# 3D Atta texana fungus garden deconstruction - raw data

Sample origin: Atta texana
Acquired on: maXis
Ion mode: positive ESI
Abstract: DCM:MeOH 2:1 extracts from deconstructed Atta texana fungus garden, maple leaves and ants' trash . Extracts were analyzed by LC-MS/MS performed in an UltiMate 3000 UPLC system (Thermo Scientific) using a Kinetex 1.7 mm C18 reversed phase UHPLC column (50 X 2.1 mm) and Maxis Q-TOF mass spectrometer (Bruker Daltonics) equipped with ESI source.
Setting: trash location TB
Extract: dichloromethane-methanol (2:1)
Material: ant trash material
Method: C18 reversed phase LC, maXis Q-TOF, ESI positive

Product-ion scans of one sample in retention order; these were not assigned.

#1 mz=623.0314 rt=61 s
269.9384:4 287.9488:5 289.9421:6 290.9274:5 291.9390:4 329.9543:4 331.9531:15 333.9501:4 351.9594:11 353.9561:6 373.9653:5 393.9705:24 413.9762:17 415.9747:15 455.9887:21 457.9842:8 475.9942:24 477.9898:42 540.0068:100 541.0071:11 558.0170:35 623.0320:91

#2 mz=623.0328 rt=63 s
269.9360:6 287.9477:6 289.9427:9 291.9401:4 329.9583:5 331.9543:11 333.9495:6 351.9597:8 353.9521:4 393.9703:27 413.9773:15 415.9727:16 455.9866:20 457.9812:7 475.9924:25 477.9895:45 478.9835:6 540.0057:100 541.0097:12 558.0159:34 559.0155:6 623.0334:91

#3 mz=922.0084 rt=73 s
130.9310:5 237.1110:10 300.0711:7 301.0422:7 311.1126:5 317.0954:5 393.0745:5 477.0111:7 549.0636:6 619.9553:7 622.0455:10 628.3982:9 654.9044:6 672.5179:5 675.0800:5 922.0109:100

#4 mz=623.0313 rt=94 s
269.9364:4 287.9489:5 289.9426:6 291.9395:5 311.9465:4 331.9533:14 351.9602:10 352.9421:4 353.9563:4 393.9710:24 413.9785:14 415.9721:15 455.9878:21 457.9826:5 475.9944:24 477.9898:37 478.9885:5 540.0063:100 541.0099:11 558.0167:33 559.0208:4 623.0320:88

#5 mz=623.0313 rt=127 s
269.9359:5 287.9466:5 289.9431:6 290.9277:5 291.9394:5 331.9544:12 351.9606:9 353.9572:5 393.9706:24 395.9662:5 413.9779:16 415.9723:13 455.9884:19 457.9832:5 475.9942:25 477.9907:39 478.9867:5 540.0070:100 541.0097:15 558.0184:33 559.0182:4 623.0324:89

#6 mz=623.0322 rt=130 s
287.9480:5 289.9425:7 290.9268:5 291.9362:5 331.9542:14 351.9586:10 353.9557:6 373.9661:6 393.9713:23 395.9662:5 411.9808:4 413.9784:17 415.9738:15 455.9870:20 457.9829:7 475.9942:24 477.9897:39 478.9887:5 540.0062:100 541.0094:11 558.0171:34 623.0321:88

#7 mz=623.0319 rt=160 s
125.9921:4 269.9358:4 287.9467:4 289.9438:7 291.9405:4 329.9589:4 331.9528:13 351.9607:9 353.9555:4 393.9702:25 395.9675:6 413.9780:13 415.9728:16 455.9869:19 457.9815:6 475.9942:24 477.9897:38 540.0053:98 541.0087:11 558.0166:34 559.0178:4 623.0310:100

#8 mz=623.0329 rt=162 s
269.9368:4 287.9479:4 289.9444:9 290.9245:5 331.9542:14 333.9504:5 351.9600:10 353.9576:5 373.9648:5 393.9707:22 413.9773:15 415.9730:13 455.9878:21 457.9839:7 475.9945:23 477.9895:43 478.9865:4 540.0073:100 541.0069:12 558.0184:33 559.0188:5 623.0318:99

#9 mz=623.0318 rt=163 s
289.9433:8 290.9290:4 291.9399:4 309.9517:4 311.9473:5 329.9577:5 331.9534:9 351.9612:10 393.9703:24 395.9637:4 413.9771:15 415.9724:15 455.9885:19 457.9822:7 475.9942:24 477.9900:40 478.9896:4 540.0063:100 541.0082:12 558.0153:34 559.0179:4 623.0311:90

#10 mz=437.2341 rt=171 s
107.0809:7 143.0910:7 149.0945:5 152.0738:7 155.0663:4 162.0204:5 163.0728:6 179.0653:4 193.0821:8 212.1158:6 223.0969:10 251.0899:5 255.1321:5 275.0935:5 287.0714:4 332.1270:5 409.1746:6 418.2227:6 421.2012:5 435.1664:6 435.2326:6 437.2371:100

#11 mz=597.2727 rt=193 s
148.1373:7 161.0683:10 173.0498:7 175.1162:8 209.1192:8 280.1175:10 295.1153:7 296.0910:8 309.1724:8 310.1369:7 316.1063:8 321.1323:10 323.1469:9 325.1669:13 328.0812:7 395.1671:13 446.1753:8 539.2053:9 539.2626:21 595.2360:9 595.2681:10 597.2767:100

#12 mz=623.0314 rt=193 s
287.9477:6 289.9436:9 290.9264:5 291.9399:5 331.9534:12 333.9514:5 351.9596:9 353.9560:5 373.9667:5 393.9711:26 395.9663:5 413.9767:16 415.9714:14 455.9881:19 457.9842:7 475.9949:24 477.9901:37 540.0065:100 541.0093:11 558.0168:33 559.0204:5 623.0322:88

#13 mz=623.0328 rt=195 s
287.9491:4 289.9448:8 290.9298:4 331.9536:13 351.9605:10 353.9577:4 373.9643:5 391.9759:4 393.9718:25 395.9675:4 413.9772:17 415.9742:17 455.9879:24 457.9823:7 475.9944:25 477.9901:47 478.9903:5 540.0071:100 541.0084:13 558.0165:34 559.0204:4 623.0327:98

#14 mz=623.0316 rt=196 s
269.9382:4 287.9477:6 289.9438:7 291.9393:4 331.9535:15 351.9603:9 353.9575:5 373.9674:5 393.9698:25 395.9658:4 413.9769:16 415.9726:15 455.9875:22 457.9817:8 475.9947:27 477.9890:42 478.9830:4 540.0059:100 541.0095:13 558.0158:33 559.0216:4 623.0314:88

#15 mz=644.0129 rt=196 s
101.0600:6 112.0738:10 187.1072:12 209.1183:7 209.1551:6 211.1101:9 263.0887:8 309.1719:8 319.1508:7 325.1595:11 327.1012:6 339.1394:7 341.1915:9 407.1312:7 421.1859:6 583.3011:33 584.2985:8 602.0264:7 627.3229:7 641.2992:100 642.3040:18 644.0041:9

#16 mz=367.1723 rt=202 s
99.0437:16 111.0825:13 131.0878:12 147.1206:13 161.0954:11 161.1294:11 163.0757:13 172.1195:11 173.0944:10 179.0701:14 185.0906:13 185.1282:18 189.0934:17 215.1420:11 273.1443:12 287.1652:17 321.1639:11 347.1437:13 349.1562:13 365.1553:97 365.1870:40 367.1709:100

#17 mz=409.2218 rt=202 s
109.0629:14 119.0834:13 149.0954:12 159.1147:12 181.1021:10 187.1109:13 189.1291:10 193.0819:13 201.0893:12 205.0852:10 207.1037:13 259.0753:10 266.1195:10 349.1906:11 371.1757:15 389.1929:11 391.1723:24 391.2082:35 393.1539:12 407.1679:31 407.2059:100 409.2190:85

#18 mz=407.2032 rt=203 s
97.0648:6 119.0812:6 121.0660:6 125.0962:6 135.0775:6 159.0799:7 185.1281:6 189.0595:7 191.0701:10 204.0971:6 215.1438:7 225.1610:6 248.1209:6 257.0929:7 263.1373:6 305.1455:6 351.1887:8 361.1805:7 389.1870:7 391.2088:15 405.1899:15 407.2003:100

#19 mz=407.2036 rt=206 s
105.0700:14 120.0797:17 123.0799:11 139.0731:14 143.0832:15 145.1003:14 161.0958:12 163.0738:21 171.1170:20 177.0906:12 189.0860:17 205.1348:15 207.1142:18 235.1123:12 252.1228:14 285.1129:17 343.1907:12 345.1793:13 389.1917:15 391.2035:21 405.1852:22 407.2017:100

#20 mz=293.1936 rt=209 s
110.0600:4 156.1403:10 161.0920:6 187.1445:4 189.0956:4 191.1028:4 194.0829:8 203.1483:4 207.0902:6 212.0947:21 219.1406:4 230.1057:100 231.1086:8 231.1411:5 248.1165:98 249.1176:11 249.1484:6 253.1164:4 257.1186:32 271.1292:7 273.1456:4 275.1294:9

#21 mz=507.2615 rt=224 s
109.0655:10 123.0848:10 123.1200:9 135.0814:11 161.0939:9 161.1342:14 189.0950:12 191.1132:11 223.1476:9 229.1235:13 293.1361:9 319.1241:9 321.1873:14 373.1599:8 471.2584:8 489.2032:9 489.2536:15 491.2280:9 491.2646:14 505.2406:15 505.2831:9 507.2576:100

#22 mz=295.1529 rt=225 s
121.0988:9 123.0827:9 125.0588:11 133.0994:9 138.0541:7 143.0826:7 145.1019:12 151.0728:8 159.1154:7 169.0973:7 171.1158:14 173.1270:9 175.1092:17 187.1474:11 196.0685:11 204.1431:8 207.1432:9 248.0954:9 248.1472:7 253.0718:7 277.1406:14 295.1495:100

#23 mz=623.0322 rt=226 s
125.9919:4 269.9386:4 287.9483:4 289.9446:5 290.9290:5 311.9481:4 331.9545:10 351.9601:9 353.9515:4 373.9643:5 393.9711:21 413.9767:15 415.9733:15 455.9865:18 457.9822:8 475.9927:19 477.9889:43 540.0059:98 541.0095:10 558.0161:34 623.0311:100

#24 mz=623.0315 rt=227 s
269.9370:4 287.9459:5 289.9418:6 291.9383:4 311.9476:5 329.9583:5 331.9536:11 333.9486:4 351.9594:8 353.9542:6 393.9694:21 395.9630:4 413.9749:14 415.9712:16 455.9865:20 457.9823:6 475.9944:26 477.9882:42 540.0064:100 541.0097:13 558.0164:34 623.0321:92

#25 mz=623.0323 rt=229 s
287.9459:5 289.9419:8 290.9290:4 329.9570:4 331.9534:11 333.9456:4 351.9579:12 353.9538:5 373.9642:6 393.9697:21 395.9651:4 413.9768:15 415.9728:13 455.9872:21 457.9836:8 475.9930:26 477.9883:37 478.9821:5 540.0054:100 541.0093:11 558.0165:34 623.0308:86

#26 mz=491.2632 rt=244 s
109.1027:42 121.0671:45 133.1018:52 135.0797:52 145.1031:37 157.1001:51 159.1176:37 161.0930:55 163.1116:37 185.1353:34 187.1153:38 211.1117:43 219.1153:35 220.1365:40 241.1571:35 267.1654:41 285.1456:37 304.1773:100 335.1855:35 409.2726:34 473.2548:36 489.2445:78

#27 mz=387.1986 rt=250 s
147.1141:6 177.1564:7 179.1077:7 185.0898:8 187.1149:6 189.1287:5 198.1022:20 199.1082:5 200.1170:18 203.1103:8 214.0955:10 215.0984:9 225.1314:9 227.1388:7 231.0838:100 232.0905:10 245.1805:5 253.1191:6 257.1553:5 262.0676:5 265.1552:6 387.1991:80

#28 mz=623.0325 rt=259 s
269.9390:5 287.9459:4 289.9424:8 331.9543:13 333.9520:5 351.9608:9 353.9544:5 373.9659:6 393.9701:23 395.9666:4 413.9771:16 415.9728:16 455.9879:22 457.9866:5 475.9914:20 477.9894:41 478.9853:5 540.0065:100 541.0085:13 558.0158:36 559.0187:4 623.0332:85

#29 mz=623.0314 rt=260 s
269.9380:5 287.9485:5 289.9418:8 290.9269:6 329.9569:4 331.9545:14 333.9475:4 351.9608:10 353.9578:4 373.9665:5 393.9707:21 395.9665:5 413.9769:14 415.9732:15 455.9883:19 457.9836:7 475.9938:24 477.9909:40 540.0071:100 541.0125:11 558.0174:36 623.0323:79

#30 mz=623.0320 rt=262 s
287.9480:5 289.9430:8 290.9284:5 291.9392:5 329.9569:5 331.9529:13 333.9502:5 351.9599:10 353.9567:5 393.9698:25 413.9756:17 415.9706:14 455.9867:20 457.9827:6 475.9935:23 477.9873:43 478.9829:5 540.0048:100 541.0080:10 558.0160:38 559.0164:6 623.0308:89

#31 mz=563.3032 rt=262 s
151.0760:2 163.1135:2 173.1303:3 175.1110:2 185.1355:2 205.1198:2 211.1466:2 265.1095:2 307.1486:2 332.1648:2 349.1808:7 389.1854:3 407.1871:35 408.1927:4 501.2509:3 505.2971:5 506.2939:2 521.2606:2 545.2805:3 547.2877:3 561.2959:10 563.3043:100

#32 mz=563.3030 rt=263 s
109.0657:3 123.0801:2 133.0986:3 149.0983:3 159.1199:3 167.0724:2 175.1475:3 203.1078:2 203.1455:3 215.1076:2 235.1321:2 305.1330:3 349.1814:9 350.1936:3 407.1873:47 408.1954:4 409.1976:3 505.2990:4 545.2944:4 560.3066:3 561.2865:15 563.3008:100

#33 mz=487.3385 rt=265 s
107.0845:18 133.0975:20 145.0999:17 147.1142:43 149.0588:26 149.0925:18 151.1092:26 159.1204:17 163.1088:28 175.1071:25 183.1132:17 187.1149:21 187.1466:22 189.1262:17 191.1425:25 203.1394:29 221.1523:18 229.1202:17 265.1602:19 285.1845:18 311.1994:17 487.3382:100

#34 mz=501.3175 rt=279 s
135.1115:54 145.0990:68 147.1136:62 159.1172:79 161.1314:57 173.0987:56 173.1340:54 175.1446:51 187.1486:59 188.1134:52 189.1630:50 191.1060:50 201.1270:65 201.1629:59 211.1466:61 215.1420:63 227.1476:50 237.1650:57 419.2918:59 498.3015:52 499.2835:58 501.3144:100

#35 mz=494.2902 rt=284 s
107.0866:8 119.0819:13 133.1011:16 135.0789:13 151.0734:11 157.0950:11 159.1197:10 171.1162:18 175.1107:11 179.0757:9 187.1030:9 199.1116:9 199.1495:12 211.1400:10 219.1035:9 219.1337:9 225.1255:10 231.1009:9 231.1362:9 283.2033:8 309.2210:9 494.2888:100

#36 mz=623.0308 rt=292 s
269.9369:4 289.9422:7 290.9262:4 291.9377:4 331.9550:11 333.9503:5 351.9589:10 353.9546:5 373.9659:4 393.9713:22 413.9767:13 415.9692:15 455.9873:20 457.9822:6 475.9926:22 477.9879:43 478.9866:6 540.0052:100 541.0081:11 558.0159:31 559.0169:5 623.0303:94

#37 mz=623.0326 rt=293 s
287.9468:4 289.9436:8 331.9530:14 333.9477:5 351.9594:9 352.9439:4 353.9546:5 373.9619:5 393.9697:26 395.9674:5 413.9749:17 415.9718:14 416.9555:4 455.9873:21 457.9816:5 475.9934:23 477.9879:40 540.0059:100 541.0099:13 558.0159:32 559.0211:4 623.0310:86

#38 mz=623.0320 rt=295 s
269.9372:4 287.9466:4 289.9421:6 291.9389:4 329.9573:4 331.9530:12 351.9586:9 353.9547:4 373.9653:4 393.9688:18 413.9771:15 415.9706:12 455.9860:19 457.9836:6 475.9940:22 477.9885:34 478.9930:6 540.0057:100 541.0058:10 558.0165:29 559.0168:4 623.0322:98

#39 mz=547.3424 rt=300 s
149.1307:8 153.0952:6 189.0887:7 191.0684:7 213.1606:7 223.1328:9 235.1278:6 245.1196:9 245.1544:9 363.1607:52 364.1740:7 467.2865:6 469.2918:8 471.3326:8 509.2943:8 529.3383:65 530.3360:11 531.3428:7 544.2844:6 545.2707:13 545.3157:11 547.3441:100

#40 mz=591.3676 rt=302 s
113.0969:4 151.0724:4 159.1120:4 165.0984:4 167.1026:4 179.1067:4 190.0922:4 191.1059:7 210.1056:4 211.1476:5 259.1248:6 260.1368:4 273.1117:4 345.1490:4 349.1867:4 407.1884:20 408.1988:4 573.3589:30 574.3586:11 589.2953:7 589.3469:7 591.3732:100

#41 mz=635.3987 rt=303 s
106.0744:9 137.1295:10 151.0753:8 161.0909:9 163.1527:8 191.1420:9 195.1648:8 225.1099:18 251.1280:16 281.1412:8 287.1964:9 319.1814:8 335.1827:9 336.1172:8 342.2829:8 351.1735:16 451.2266:12 617.3879:17 632.3779:7 633.3105:9 633.3567:18 635.3951:100

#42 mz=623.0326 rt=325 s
157.0990:4 240.1735:11 287.9478:5 289.9409:7 291.9402:5 329.9559:5 331.9535:12 351.9591:9 353.9561:4 393.9713:19 413.9760:13 415.9727:11 455.9867:18 457.9822:7 475.9929:22 477.9886:35 502.2379:8 540.0046:100 541.0056:14 558.0143:30 562.2609:14 623.0309:88

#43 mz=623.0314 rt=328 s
269.9367:6 287.9481:5 289.9447:10 290.9259:5 291.9388:5 331.9533:12 351.9619:10 353.9585:5 393.9700:26 395.9669:6 413.9772:16 415.9703:13 455.9881:23 457.9843:7 475.9921:23 477.9899:40 478.9913:5 540.0057:100 541.0089:14 558.0156:37 559.0190:5 623.0322:77

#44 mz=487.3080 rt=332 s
95.0875:57 135.0794:50 147.0790:53 147.1175:98 159.1153:60 173.1337:89 175.1138:59 175.1489:89 177.1283:79 185.1306:59 189.0895:54 189.1247:72 201.1633:66 203.1082:100 205.1227:48 205.1585:65 215.1734:57 233.1515:55 245.1176:50 295.1660:52 323.1992:49 485.3259:83

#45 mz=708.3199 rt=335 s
105.0712:4 117.0705:4 155.0841:4 183.1154:4 184.1197:4 186.1248:5 196.1125:7 266.1897:47 267.1937:13 293.1738:4 326.2139:4 337.1021:27 408.1977:8 468.2383:8 528.2526:12 529.2621:9 588.2785:24 589.2779:8 648.2963:59 649.2947:15 650.3094:5 708.3171:100

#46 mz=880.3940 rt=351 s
145.1008:4 164.1083:4 184.0735:9 231.1348:5 314.1288:4 318.2244:15 356.0528:4 373.2043:4 378.2408:9 379.2586:4 385.1973:4 408.2755:5 521.2720:6 640.3010:6 700.3212:9 701.3279:5 760.3442:11 761.3525:6 820.3682:27 821.3845:14 822.3804:4 880.3893:100

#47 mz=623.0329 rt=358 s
269.9397:4 289.9437:9 309.9512:4 329.9592:4 331.9514:10 351.9587:8 353.9574:5 373.9627:4 391.9706:4 393.9705:26 395.9694:4 413.9764:18 415.9730:12 455.9866:24 457.9853:6 475.9924:20 477.9899:42 478.9909:4 540.0051:100 541.0088:12 558.0166:37 623.0318:97

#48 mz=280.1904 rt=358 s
150.0915:6 152.1062:4 195.0889:13 224.1289:100 225.1324:13 280.1923:56

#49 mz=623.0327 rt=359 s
269.9391:5 287.9492:5 289.9456:9 291.9398:4 311.9464:5 329.9588:5 331.9547:10 351.9608:9 373.9660:5 393.9723:22 395.9666:4 413.9792:17 415.9738:16 455.9880:21 457.9855:7 475.9936:21 477.9883:37 478.9903:7 540.0071:100 541.0095:11 558.0174:33 623.0328:82

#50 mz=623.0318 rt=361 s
269.9370:4 287.9488:5 289.9435:7 291.9401:7 309.9523:4 311.9498:5 329.9561:6 331.9536:13 351.9590:12 353.9581:5 393.9701:21 395.9670:5 413.9755:14 415.9732:14 455.9857:23 457.9857:5 475.9947:26 477.9913:37 540.0060:100 541.0071:12 558.0161:29 623.0322:88

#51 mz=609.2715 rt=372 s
139.0360:2 189.1656:2 207.0986:2 215.1320:2 317.2053:4 365.1397:3 463.2128:2 476.2122:3 519.2379:7 520.2453:2 522.2272:2 532.2461:2 549.2488:22 550.2490:9 551.2274:3 552.2332:2 578.2495:2 579.2643:14 580.2612:11 581.2812:3 592.2653:2 609.2728:100

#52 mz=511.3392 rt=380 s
95.0889:4 133.0893:4 149.0994:5 161.1325:4 195.1031:4 213.1654:4 214.1639:4 230.1226:4 233.1156:4 241.1564:5 259.1667:25 260.1757:100 261.1815:98 262.1895:12 273.1468:4 301.2003:5 468.3096:4 469.3239:4 471.3087:4 495.3573:4 509.3305:19 511.3417:62

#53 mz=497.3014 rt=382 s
103.0407:8 111.1163:4 121.0979:11 133.0857:6 135.1170:7 147.0652:4 175.0744:4 177.1179:6 184.0766:5 216.0735:4 247.1432:6 265.1455:4 279.2801:5 283.1750:4 322.3151:7 353.3053:100 354.3105:51 355.3117:7 437.3091:6 495.2304:4 495.3080:7 495.3461:16

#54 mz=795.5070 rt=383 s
97.0641:1 103.0383:1 133.0838:1 147.1013:1 147.1155:1 162.0838:1 184.0644:1 193.1219:1 196.0998:1 245.1127:1 311.2219:1 355.2520:1 453.2925:1 495.3004:1 533.3218:1 538.5322:1 627.3187:1 737.5095:2 738.5108:1 793.4208:1 795.5091:100

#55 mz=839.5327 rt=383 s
103.0379:1 133.0843:1 139.0450:1 177.1074:1 229.1241:1 235.1171:1 250.1532:1 292.1599:1 323.1894:1 355.2440:2 359.2051:1 417.2789:1 451.2929:1 529.2917:1 580.5719:1 781.5235:2 782.5403:1 835.5814:1 836.4101:1 837.1711:1 837.5122:1 839.5326:100

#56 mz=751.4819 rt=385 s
103.0427:1 311.2177:1 583.2933:1 693.4729:2 694.4725:1 751.4827:100

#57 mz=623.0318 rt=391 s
125.9910:5 287.9459:4 289.9440:13 290.9278:5 291.9392:6 329.9578:4 331.9538:13 333.9488:5 349.9641:4 351.9601:11 353.9556:5 393.9710:28 413.9756:19 415.9730:19 455.9887:21 457.9828:6 475.9927:31 477.9892:43 540.0048:100 541.0066:13 558.0137:36 623.0314:92

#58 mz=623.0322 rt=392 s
125.9905:5 170.1160:6 269.9382:6 287.9471:5 289.9445:7 290.9266:7 331.9535:16 333.9492:5 351.9596:9 353.9596:5 393.9708:24 413.9771:18 415.9736:16 455.9858:23 457.9876:6 475.9938:28 477.9898:39 478.9900:5 540.0057:100 541.0081:13 558.0174:30 623.0304:85

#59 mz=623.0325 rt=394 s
125.9924:4 269.9351:5 287.9469:6 289.9438:8 290.9282:4 331.9542:9 333.9489:5 351.9591:10 353.9543:6 393.9703:26 395.9633:4 413.9770:15 415.9709:15 455.9860:24 457.9852:7 475.9929:26 477.9898:43 478.9853:6 540.0053:100 541.0117:12 558.0153:35 623.0309:82

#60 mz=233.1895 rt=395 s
105.0763:3 106.0719:3 119.0837:4 133.0657:5 133.1023:6 146.0712:2 147.0816:3 147.1134:3 159.1157:3 161.0972:7 173.0944:3 184.1286:3 187.1099:6 201.1276:12 202.1290:3 203.1427:4 217.1572:81 218.1616:24 233.1879:100
